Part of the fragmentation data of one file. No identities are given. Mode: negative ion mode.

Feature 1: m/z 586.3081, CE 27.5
61.9870	100

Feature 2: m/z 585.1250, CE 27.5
369.0613	4
337.0571	4
328.0552	5
327.0510	54
259.0243	8
217.0138	62
191.0343	18
177.0186	42
175.0031	10
173.0237	20
167.0341	6
149.0235	38
137.0236	4
134.0319	4
133.0286	100
125.0237	4
109.0284	33
93.0333	4

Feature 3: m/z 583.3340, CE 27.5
583.3260	29
450.2787	7
449.2755	52
432.2685	6
431.2642	45
421.0757	5
287.2224	26
283.0260	7
165.0550	7
150.0316	7
137.0234	8
101.0232	10
89.0234	5
73.0282	5
72.9917	6
71.0125	17
61.9870	100
59.0125	16

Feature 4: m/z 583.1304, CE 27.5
583.1301	100
463.1117	3
331.0668	2
169.0121	7
168.0055	95
167.0342	2
151.0014	3
149.9949	48
137.0234	12
125.0236	21
124.0156	35
123.0076	15
95.0126	2
93.0334	12

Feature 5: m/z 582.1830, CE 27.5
403.0669	9
283.0248	22
135.0441	8
61.9870	100

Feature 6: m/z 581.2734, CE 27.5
581.2698	62
461.4518	18
364.7040	23
309.2069	100
291.1961	67
253.0934	45
85.0283	24
69.8842	19
69.8786	94
61.9871	29

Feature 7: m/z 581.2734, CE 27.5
581.2781	51
527.2856	25
309.2069	42
292.1981	20
291.1958	100
272.0317	16
253.0919	56
211.1336	85
183.1386	23
101.0231	20
95.0948	14
89.0235	17
78.9578	20
77.9389	10
75.0075	32
71.0125	30
61.9870	98
59.0124	55

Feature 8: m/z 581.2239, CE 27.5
210.0846	6
209.0813	100
195.0612	4
194.0577	70
191.0706	10
180.0378	4
179.0342	71
176.0470	25
161.0235	41
151.0391	11
119.0339	6
113.0234	4
105.0334	4
101.0232	6
89.0232	15
71.0125	10
59.0125	13

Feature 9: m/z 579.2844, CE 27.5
579.2843	100
279.2330	2
225.0070	14
206.9968	2
164.9855	9
152.9853	6
148.9905	5
134.9747	3
122.9749	5
106.9799	3
101.0235	2
94.9796	15
87.0077	2
85.0283	2
80.9639	60
79.9560	8
78.9846	5
71.0125	5

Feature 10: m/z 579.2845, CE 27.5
579.2844	100
279.2342	3
225.0070	14
206.9963	3
182.9960	3
164.9854	10
152.9853	7
148.9905	6
134.9748	4
125.0237	4
122.9747	4
106.9797	3
94.9797	14
87.0078	3
80.9639	67
79.9560	9
78.9846	5
71.0125	7

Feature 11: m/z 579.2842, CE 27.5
579.2843	100
299.0443	3
225.0069	15
206.9964	2
164.9854	13
152.9851	6
148.9905	6
134.9748	6
122.9749	3
106.9797	3
94.9796	18
87.0074	3
85.0282	3
80.9639	71
79.9561	10
78.9846	6
71.0125	8
61.9870	27

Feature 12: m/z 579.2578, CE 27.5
579.2624	5
344.2516	9
343.2488	100
289.1808	17
253.0926	33
243.1594	5
225.1489	10
211.1330	2
193.1224	8
171.1019	26
161.0444	3
113.0232	3
101.0232	8
99.0804	4
89.0231	6
71.0126	7
61.9869	4
59.0125	9

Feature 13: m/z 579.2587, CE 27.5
308.1945	11
307.1912	100
296.1155	17
289.1805	72
272.0337	12
253.0932	51
245.1914	10
211.1333	9
209.1180	32
191.1441	11
161.0441	11
135.0287	10
109.0283	77
101.0236	15
89.0234	12
71.0124	19
61.9870	44
59.0125	51

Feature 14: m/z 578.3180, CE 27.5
225.0071	6
164.9853	5
152.9851	2
148.9906	2
94.9796	7
80.9639	29
79.9561	5
78.9847	2
71.0126	4
61.9870	100

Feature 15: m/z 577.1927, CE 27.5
163.0756	2
148.0520	4
138.0268	4
137.0234	100
93.0333	36

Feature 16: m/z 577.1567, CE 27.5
577.1556	26
458.1371	3
457.1356	23
439.1241	18
284.0259	3
283.0258	3
277.0729	3
164.0425	4
163.0392	71
145.0285	4
137.0234	55
120.0525	5
119.0491	100
113.0233	5
93.0333	51
75.0074	3
72.9918	27
71.0125	3

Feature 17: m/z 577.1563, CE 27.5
577.1558	71
430.1077	3
429.1035	26
163.0391	4
153.0156	4
152.0105	100
147.0442	17
121.0286	4
113.0234	2
109.0290	8
108.0205	55
85.0282	3
71.0126	3
61.9870	3
59.0125	4

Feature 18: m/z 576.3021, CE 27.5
61.9870	100

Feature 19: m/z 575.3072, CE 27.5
340.2208	12
339.2173	100
321.2067	8
307.1918	17
290.1841	5
289.1809	56
253.0926	33
245.1907	20
191.1433	8
185.1176	6
163.1121	5
161.0446	4
125.0961	5
113.0232	5
101.0232	9
89.0232	7
71.0125	8
59.0125	13

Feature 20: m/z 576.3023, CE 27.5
80.9639	6
61.9870	100

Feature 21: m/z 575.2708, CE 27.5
575.2709	40
450.2059	12
449.2026	100
253.0924	7
213.1126	16
195.1015	3
170.1261	6
169.1225	95
151.1119	17
143.0704	37
125.0598	11
113.0232	4
101.0232	7
97.0646	5
89.0231	7
71.0125	8
61.9871	4
59.0125	11

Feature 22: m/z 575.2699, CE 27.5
311.0561	9
265.0922	6
205.0711	22
163.0603	100
145.0498	8
143.0340	10
131.0339	11
119.0339	15
115.0388	6
103.0389	26
101.0232	64
89.0231	31
87.0075	10
85.0282	15
73.0282	32
72.9918	7
71.0125	40
59.0125	85

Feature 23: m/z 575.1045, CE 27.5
403.0664	24
299.0197	21
284.0281	11
283.0247	100
282.0173	5
271.0244	15
255.0297	25
243.0292	6
227.0349	14
215.0340	9
199.0392	6
175.0030	8
135.0439	10
121.0285	7
109.0286	7
71.0124	6
61.9870	6
59.0125	9

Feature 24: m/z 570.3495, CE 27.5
61.9870	100

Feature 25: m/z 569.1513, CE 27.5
449.1086	14
431.0981	9
389.0879	20
360.0801	8
359.0771	68
330.0702	10
329.0666	100
287.0562	16
209.0450	14
197.0449	8
167.0342	21
161.0235	17
139.0390	9
137.0235	9
135.0442	8
125.0234	12
117.0336	16
93.0334	23

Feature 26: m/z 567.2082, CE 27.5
287.0202	9
209.0813	48
195.0649	7
194.0578	30
179.0553	8
179.0342	34
177.0549	85
176.0471	10
162.0313	100
161.0235	27
119.0339	29
114.9332	5
113.0233	18
101.0232	24
89.0232	64
85.0282	10
71.0125	50
59.0125	62

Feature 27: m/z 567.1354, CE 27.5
567.1352	76
447.1143	18
429.1036	17
163.0393	4
153.0160	5
152.0106	100
137.0234	25
113.0235	2
109.0287	9
108.0205	47
93.0333	15
85.0282	3
71.0125	3

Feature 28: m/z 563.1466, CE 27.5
221.0297	25
161.0083	4
145.0133	39
135.0285	2
134.0165	2
133.0132	100
117.0183	24
115.0026	23
105.0183	7
99.0074	3
89.0232	44
76.9868	2
75.0075	10
72.9918	88
71.0126	8
69.9196	4
60.9918	14
59.0125	32

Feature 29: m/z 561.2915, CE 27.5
561.2913	29
283.0246	5
179.0553	16
161.0447	9
149.0449	4
143.0341	7
131.0340	4
119.0339	42
113.0234	29
101.0232	46
95.0127	4
89.0232	87
87.0076	4
85.0283	12
72.9919	5
71.0125	69
59.0125	100
58.0047	5

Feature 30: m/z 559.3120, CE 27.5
324.2258	11
323.2225	100
308.1993	2
292.2002	6
291.1965	47
273.1862	2
253.0926	23
247.2055	2
165.1276	4
161.0450	2
113.0232	2
111.0077	8
101.0233	5
89.0232	5
71.0125	5
59.0124	7

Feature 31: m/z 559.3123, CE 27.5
559.3118	2
324.2260	13
323.2227	100
292.2000	5
291.1967	48
273.1857	2
253.0927	25
247.2068	2
165.1277	5
161.0447	2
113.0233	2
101.0232	7
89.0232	5
71.0125	6
59.0125	9

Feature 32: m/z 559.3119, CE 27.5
324.2260	11
323.2226	100
308.1989	2
295.2278	4
291.1967	6
253.0927	21
239.1288	3
221.1178	2
197.1176	3
163.1120	2
161.0448	2
125.0960	3
113.0233	2
111.0076	10
101.0232	5
89.0231	5
71.0125	5
59.0125	7

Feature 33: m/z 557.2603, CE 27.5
294.2162	5
293.2122	44
275.2015	3
223.1324	2
195.1377	3
173.0081	8
112.0111	3
111.0076	100
99.0074	2
91.0388	13
89.0230	2
87.0075	7
75.0073	3
71.0123	3
67.0175	2
61.9870	3
59.0124	7

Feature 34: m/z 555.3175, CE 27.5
495.2960	5
161.0446	2
101.0232	3
71.0125	3
61.9870	4
59.0125	100

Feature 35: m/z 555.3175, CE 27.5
495.2960	5
161.0446	2
101.0232	3
71.0125	3
61.9870	4
59.0125	100

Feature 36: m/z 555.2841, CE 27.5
555.2841	100
299.0438	3
225.0069	16
206.9963	2
164.9852	11
152.9856	5
148.9905	5
134.9746	4
125.0237	4
122.9744	3
106.9796	2
94.9796	14
85.0283	3
80.9639	66
79.9561	10
78.9848	5
71.0125	7
63.9609	2

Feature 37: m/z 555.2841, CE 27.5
555.2841	100
299.0441	3
255.2328	2
225.0069	15
206.9961	2
164.9854	10
152.9854	5
148.9907	5
134.9747	3
125.0234	3
122.9747	5
101.0230	3
94.9796	12
85.0282	2
80.9639	52
79.9560	8
78.9847	5
71.0125	5

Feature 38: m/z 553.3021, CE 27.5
493.2807	7
59.0125	100

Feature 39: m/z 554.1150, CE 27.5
244.0700	5
243.0661	69
152.0106	45
135.0078	27
125.0234	12
123.0075	2
108.0206	14
107.0127	4
97.0283	5
79.0176	2
69.0333	8
61.9870	100
59.0125	4

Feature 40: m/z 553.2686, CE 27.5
553.2683	100
253.2170	3
225.0071	17
206.9965	3
164.9854	11
152.9855	6
148.9905	6
134.9746	4
125.0232	3
122.9747	6
106.9797	3
101.0229	3
94.9795	15
85.0282	3
80.9639	65
79.9560	9
78.9846	6
71.0125	7

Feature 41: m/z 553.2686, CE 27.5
553.2683	100
299.0443	3
253.2168	3
225.0069	16
206.9963	3
164.9854	10
152.9854	6
148.9904	7
134.9748	4
122.9748	5
106.9798	3
101.0231	3
94.9796	15
80.9639	62
79.9561	10
78.9846	5
71.0125	8
61.9871	18

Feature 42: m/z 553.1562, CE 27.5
446.1025	11
445.0985	100
169.0124	5
168.0056	55
151.0027	3
149.9949	26
137.0232	3
125.0234	44
124.0156	20
123.0077	6
108.0205	2
97.0284	2
69.0332	3
61.9870	4
59.0125	4

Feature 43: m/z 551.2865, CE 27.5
492.2675	17
491.2652	94
401.2340	17
330.2132	5
329.2122	32
161.0446	38
159.0289	9
129.0182	5
113.0234	26
111.0077	5
101.0232	34
99.0076	8
87.0075	38
85.0283	24
83.0126	8
73.0282	20
71.0125	54
59.0125	100

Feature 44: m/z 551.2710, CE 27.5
508.2846	13
507.2807	73
465.2688	10
447.2589	9
431.1396	10
431.0868	18
315.0143	10
288.0265	24
287.0193	22
285.2067	10
137.0231	9
113.0231	12
101.0233	20
89.0232	9
85.0283	16
73.0282	10
71.0125	30
59.0125	100

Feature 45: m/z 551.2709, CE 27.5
508.2857	13
507.2807	89
465.2708	5
436.0635	6
431.0976	12
317.0293	6
316.0214	10
288.0276	32
287.0200	12
272.0329	5
259.0245	7
152.0105	7
113.0234	5
101.0231	11
85.0281	7
73.0281	6
71.0125	14
59.0125	100

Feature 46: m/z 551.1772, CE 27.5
551.1771	6
244.0694	8
243.0660	100
152.0106	16
137.0235	3
135.0078	13
123.0077	5
109.0288	4
108.0205	17
91.0177	14

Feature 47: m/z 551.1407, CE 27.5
551.1407	53
430.1064	3
429.1035	25
163.0388	4
153.0159	4
152.0106	100
121.0285	23
109.0287	8
108.0206	44
85.0279	2
71.0124	3
59.0123	2

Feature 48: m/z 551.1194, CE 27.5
507.2802	8
431.0902	6
414.0922	7
413.0875	48
311.0564	4
294.0492	10
293.0456	100
288.0272	6
287.0192	3
283.0608	3
175.0029	12
173.0233	5
137.0234	28
131.0129	3
117.0335	9
93.0333	19
71.0124	2
59.0125	12

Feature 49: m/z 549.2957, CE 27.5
490.3393	2
98.0235	5
96.9589	100
79.9562	2
78.9578	6

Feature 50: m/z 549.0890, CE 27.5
549.0904	4
421.0772	13
404.0706	6
403.0667	53
331.0453	3
301.0357	11
284.0280	9
283.0247	100
271.0249	2
255.0296	5
227.0344	4
145.0133	54
109.0284	22
101.0232	43
89.0230	2
73.0284	2
71.0126	2
57.0332	2

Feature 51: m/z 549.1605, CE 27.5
549.1617	66
531.1531	7
505.0989	5
387.1299	9
323.0765	13
301.0355	4
300.0276	8
271.0251	5
225.0763	18
179.0340	9
165.0549	32
163.0756	4
162.0271	5
161.0235	100
135.0441	17
133.0285	28
121.0284	15
59.0125	7

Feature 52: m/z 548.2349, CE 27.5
113.0229	2
101.0232	3
73.0282	2
71.0126	3
61.9870	100
59.0125	25

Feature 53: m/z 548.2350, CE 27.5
312.2259	9
311.2216	8
310.2108	4
254.0970	2
253.0921	4
198.1211	2
161.0443	3
113.0233	4
101.0232	11
89.0232	2
83.0126	3
73.0282	6
71.0125	8
61.9870	100
59.0125	19

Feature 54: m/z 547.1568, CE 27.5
485.1561	7
467.1451	7
429.1296	6
371.1247	11
339.0989	4
295.1082	8
176.0271	4
175.0239	100
157.0133	26
139.0027	16
115.0025	59
111.0076	7
96.9586	4
87.0075	34
83.0125	5
71.0125	19
61.9870	34
59.0125	10

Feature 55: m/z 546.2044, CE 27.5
175.0240	9
157.0134	3
115.0026	5
96.9589	2
87.0075	4
71.0126	3
61.9870	100
59.0125	2

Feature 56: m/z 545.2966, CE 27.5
545.2968	10
310.2103	9
309.2072	100
292.2004	2
291.1968	31
273.1854	2
253.0927	19
247.2066	3
211.1336	3
181.1225	2
165.1276	3
161.0445	2
113.0233	3
101.0232	6
97.0646	2
89.0232	4
71.0125	6
59.0126	10

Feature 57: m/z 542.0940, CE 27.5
542.0961	22
419.0615	58
404.0713	9
341.0291	7
300.0233	12
299.0194	100
284.0282	30
283.0248	27
281.0086	7
275.0180	7
274.0118	31
271.0247	14
255.0298	21
253.0139	12
227.0346	13
149.0234	11
122.0237	7
109.0284	13

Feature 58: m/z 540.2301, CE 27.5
283.0247	3
61.9870	100

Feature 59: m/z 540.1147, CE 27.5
540.1144	19
421.0777	4
420.0726	11
404.0696	2
403.0669	19
392.0781	2
325.0354	5
301.0354	4
284.0281	7
283.0246	100
271.0251	3
255.0296	10
227.0345	8
211.0393	4
183.0446	3

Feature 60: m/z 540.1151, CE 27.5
540.1139	9
420.0723	4
404.0709	3
403.0669	26
325.0349	5
284.0283	9
283.0248	100
255.0298	9
227.0347	6
211.0395	4
183.0446	2
153.0185	2
109.0288	2
92.0493	2

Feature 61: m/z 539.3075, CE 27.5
466.2737	15
465.2703	100
448.2635	10
447.2598	65
304.2214	5
303.2177	51
285.2071	9
257.1756	4
179.0342	3
135.0441	4
113.0234	6
101.0233	10
89.0232	6
87.0074	5
85.0283	7
73.0283	4
71.0125	17
59.0125	14

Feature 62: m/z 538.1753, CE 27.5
332.0493	5
302.0382	7
301.0345	4
273.0368	4
271.0256	4
259.0241	5
162.0220	8
125.0236	4
121.0285	4
120.0114	100
119.0344	6
113.0230	4
101.0233	8
89.0232	15
71.0126	9
70.9901	6
61.9871	4
59.0126	15

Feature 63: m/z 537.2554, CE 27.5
478.2371	12
477.2339	100
447.1280	21
417.1189	57
345.1926	17
315.0504	10
285.0404	31
257.0457	17
161.0447	12
149.0444	12
113.0232	19
101.0232	35
99.0077	14
89.0232	53
85.0282	17
73.0282	19
71.0125	60
59.0126	43

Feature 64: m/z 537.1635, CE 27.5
537.1603	7
244.0692	8
243.0660	100
152.0106	17
137.0235	4
135.0078	13
123.0077	5
109.0287	4
108.0205	16
91.0177	14

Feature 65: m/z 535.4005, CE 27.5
59.0125	100

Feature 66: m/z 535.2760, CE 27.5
492.2869	7
491.2864	46
450.2798	3
449.2757	21
446.0871	2
431.2650	10
287.2228	22
269.2115	3
113.0231	2
101.0232	5
87.0076	5
85.0282	6
75.0074	100
73.0281	3
72.9918	3
71.0125	10
61.9870	4
59.0125	25

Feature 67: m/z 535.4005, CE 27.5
59.0125	100

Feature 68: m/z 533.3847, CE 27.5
59.0125	100

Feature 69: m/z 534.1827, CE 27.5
420.0688	4
415.1040	3
330.0373	3
300.0273	3
272.0325	6
271.0251	3
244.0365	2
71.0126	2
61.9870	100
59.0125	4

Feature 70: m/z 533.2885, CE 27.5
533.2883	16
366.2730	15
365.2696	100
347.2590	8
279.1964	10
199.1334	13
185.0214	5
167.0106	3
110.9842	5
78.9578	7
59.0126	3

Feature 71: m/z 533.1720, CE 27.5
192.0587	4
191.0554	100
191.0196	2
129.0181	3
127.0387	2
93.0332	4
87.0076	7
85.0283	13
71.0125	3
59.0124	2

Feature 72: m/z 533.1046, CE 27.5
533.1042	100
515.0925	31
493.0904	13
475.0779	10
413.0599	15
352.0690	9
287.0182	12
209.0084	15
206.0453	16
206.0090	14
205.0127	9
193.0138	9
165.0181	13
153.0183	12
151.0032	12
141.0178	10
137.0233	17
109.0284	11

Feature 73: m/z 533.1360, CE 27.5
192.0587	3
191.0554	100
191.0198	5
147.0287	2
129.0182	4
127.0389	2
93.0332	4
87.0076	9
85.0282	13
71.0125	3
59.0125	3
57.0332	3

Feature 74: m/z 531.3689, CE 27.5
279.2325	4
61.9869	4
59.0125	100

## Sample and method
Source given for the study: Bombax ceiba
Instrument: Q Exactive
Project: Reference metabolome of Bombax ceiba, several tissues, redundant spectra removed
